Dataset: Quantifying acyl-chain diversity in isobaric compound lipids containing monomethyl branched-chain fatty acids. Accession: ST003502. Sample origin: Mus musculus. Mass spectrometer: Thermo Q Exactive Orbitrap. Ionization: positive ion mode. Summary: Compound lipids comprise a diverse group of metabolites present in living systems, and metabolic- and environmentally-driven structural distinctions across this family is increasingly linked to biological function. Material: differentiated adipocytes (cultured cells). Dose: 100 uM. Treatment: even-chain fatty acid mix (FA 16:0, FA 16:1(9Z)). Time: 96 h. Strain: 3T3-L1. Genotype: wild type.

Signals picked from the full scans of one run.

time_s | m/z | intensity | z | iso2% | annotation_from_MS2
1524 | 902.8159 | 1.8e7 | 1 | - | C57H108NO6+
1524 | 930.8474 | 1.3e7 | 1 | - | C59H112NO6+
1524 | 958.8786 | 1.1e7 | 1 | 23 |
1524 | 916.8318 | 7.7e6 | 1 | - |
1525 | 603.5339 | 7.4e6 | 1 | - | C39H71O4+
1526 | 820.7379 | 2.4e7 | 1 | - | TG 48:2, C51H94O6 [M+NH4]+
1526 | 904.8312 | 2.2e7 | 1 | - |
1526 | 794.7218 | 6.9e6 | 1 | - |
1526 | 818.7228 | 4.3e6 | - | - |
1527 | 575.5027 | 2.9e7 | 1 | - |
1527 | 853.7237 | 2.9e7 | 1 | 22 |
1527 | 932.8626 | 2.2e7 | 1 | 25 |
1527 | 890.8158 | 1.3e7 | 1 | - | C56H108NO6+
1528 | 848.7695 | 2.3e9 | 1 | 19 | TG 50:2, C53H98O6 [M+NH4]+
1528 | 918.8472 | 4.3e7 | 1 | 25 |
1529 | 577.5184 | 2.7e7 | 1 | 9 | C37H69O4+
1529 | 880.7752 | 4.1e6 | 1 | 21 |
1530 | 848.8369 | 7.0e6 | - | - |
1531 | 894.8385 | 9.2e6 | 1 | - |
1531 | 549.4871 | 8.1e7 | 1 | - | C35H65O4+
1531 | 822.6899 | 9.4e6 | - | - |
1532 | 1627.4745 | 5.6e6 | 1 | 73 |
1532 | 1632.4282 | 4.4e6 | - | - |
1533 | 822.7542 | 2.5e9 | 1 | 17 | TG 48:1, C51H96O6 [M+NH4]+
1534 | 892.8314 | 4.0e7 | 1 | - |
1534 | 551.5031 | 3.7e7 | 1 | 9 |
1534 | 827.7083 | 2.7e7 | - | - | C51H96O6 [M+Na]+
1534 | 878.8152 | 2.2e7 | 1 | - |
1534 | 906.8465 | 1.9e7 | 1 | 24 |
1534 | 886.7846 | 7.3e6 | - | - | C56H104NO6+
1534 | 537.4870 | 4.1e6 | 1 | - | C34H65O4+
1535 | 523.4714 | 1.8e7 | 1 | - |
1535 | 880.8279 | 7.8e6 | - | - |
1536 | 796.7384 | 4.8e8 | 1 | 16 | TG 46:0, C49H94O6 [M+NH4]+
1536 | 820.7391 | 2.1e7 | 1 | - | TG 48:2, C51H94O6 [M+NH4]+
1536 | 834.7525 | 1.1e7 | 1 | - |
1536 | 860.7689 | 1.0e7 | 1 | - | TG 51:3, C54H98O6 [M+NH4]+
1536 | 808.7382 | 8.5e6 | - | - |
1536 | 846.7529 | 8.4e6 | 1 | - |
1536 | 794.7218 | 6.5e6 | - | - |
1536 | 818.7235 | 5.7e6 | 1 | - |
1536 | 828.7120 | 1.5e7 | 1 | - |
1536 | 1633.4329 | 5.1e6 | - | - |
1537 | 866.8153 | 1.3e7 | 1 | 21 |
1537 | 801.6939 | 6.0e6 | 1 | 21 | C49H94NaO6+
1538 | 853.8010 | 4.3e6 | 1 | - |
1539 | 804.7435 | 5.4e6 | 1 | 15 | C51H98NO5+
1542 | 900.7988 | 1.8e7 | 1 | - |
1544 | 912.8002 | 6.8e6 | 1 | - | C58H102O6 [M+NH4]+
1545 | 893.7560 | 8.1e6 | 1 | 19 |
1546 | 888.8003 | 1.7e8 | 1 | 26 | TG 53:3, C56H102O6 [M+NH4]+
1546 | 810.7539 | 3.2e7 | 1 | - |
1546 | 886.7850 | 8.6e6 | 1 | - |
1546 | 882.7903 | 7.7e6 | 1 | 24 | C57H104NO5+
1546 | 958.8789 | 5.0e6 | 1 | 25 |
1546 | 916.8317 | 4.7e6 | 1 | - |
1548 | 867.7395 | 2.7e7 | 1 | 18 | C54H100NaO6+
1549 | 932.8629 | 2.7e7 | 1 | 23 |
1549 | 820.7384 | 2.4e7 | 1 | - |
1549 | 918.8471 | 1.7e7 | 1 | - |
1549 | 946.8786 | 1.6e7 | 1 | 21 |
1549 | 834.7529 | 9.7e6 | 1 | - |
1549 | 846.7549 | 9.0e6 | 1 | - |
1549 | 818.7229 | 7.8e6 | 1 | - |
1549 | 808.7378 | 7.7e6 | 1 | - |
1549 | 794.7219 | 7.0e6 | 1 | - |
1549 | 806.7227 | 4.4e6 | 1 | - |
1549 | 792.7073 | 4.1e6 | 1 | - |
1549 | 862.7852 | 8.0e8 | 1 | 21 | TG 51:2, C54H100O6 [M+NH4]+
1549 | 926.8162 | 7.3e6 | 1 | 24 | C59H108NO6+
1549 | 589.5183 | 6.0e6 | 1 | - | C38H69O4+
1549 | 832.7752 | 4.8e6 | 1 | - |
1552 | 577.5184 | 1.1e7 | 1 | 11 | C37H69O4+
1553 | 563.5027 | 2.5e7 | 1 | - | C36H67O4+
1554 | 836.7697 | 1.2e9 | 1 | 18 | TG 49:1, C52H98O6 [M+NH4]+
1554 | 906.8472 | 3.4e7 | 1 | 21 |
1554 | 841.7239 | 2.9e7 | 1 | 19 | C52H98O6 [M+Na]+
1554 | 892.8310 | 2.1e7 | 1 | - |
1554 | 920.8624 | 1.7e7 | 1 | 27 |
1554 | 1660.4607 | 4.4e6 | 1 | 70 |
1555 | 565.5186 | 5.3e6 | 1 | 11 |
1557 | 810.7541 | 6.9e8 | 1 | 16 |
1557 | 537.4871 | 2.7e7 | 1 | 8 | C34H65O4+
1557 | 551.5029 | 1.6e7 | 1 | 8 | C35H67O4+
1557 | 894.8458 | 1.3e7 | 1 | 20 |
1557 | 806.7595 | 1.3e7 | 1 | 17 | C51H96O5 [M+NH4]+
1557 | 535.5079 | 1.1e7 | 1 | 6 |
1558 | 880.8313 | 2.5e7 | 1 | 19 |
1558 | 866.8146 | 1.5e7 | 1 | 17 |
1559 | 822.7530 | 6.6e7 | 1 | - |
1559 | 848.7683 | 4.9e7 | 1 | - | TG 50:2, C53H98O6 [M+NH4]+
1559 | 820.7376 | 4.1e7 | 1 | - |
1559 | 874.7846 | 2.4e7 | 1 | - |
1559 | 846.7527 | 1.6e7 | 1 | - |
1559 | 834.7534 | 1.6e7 | 1 | - |
1559 | 818.7218 | 1.4e7 | 1 | - |
1559 | 794.7229 | 1.2e7 | 1 | - |
1559 | 808.7375 | 1.2e7 | 1 | - |
1559 | 796.7378 | 9.5e6 | 1 | - |
1559 | 806.7232 | 7.8e6 | 1 | - |
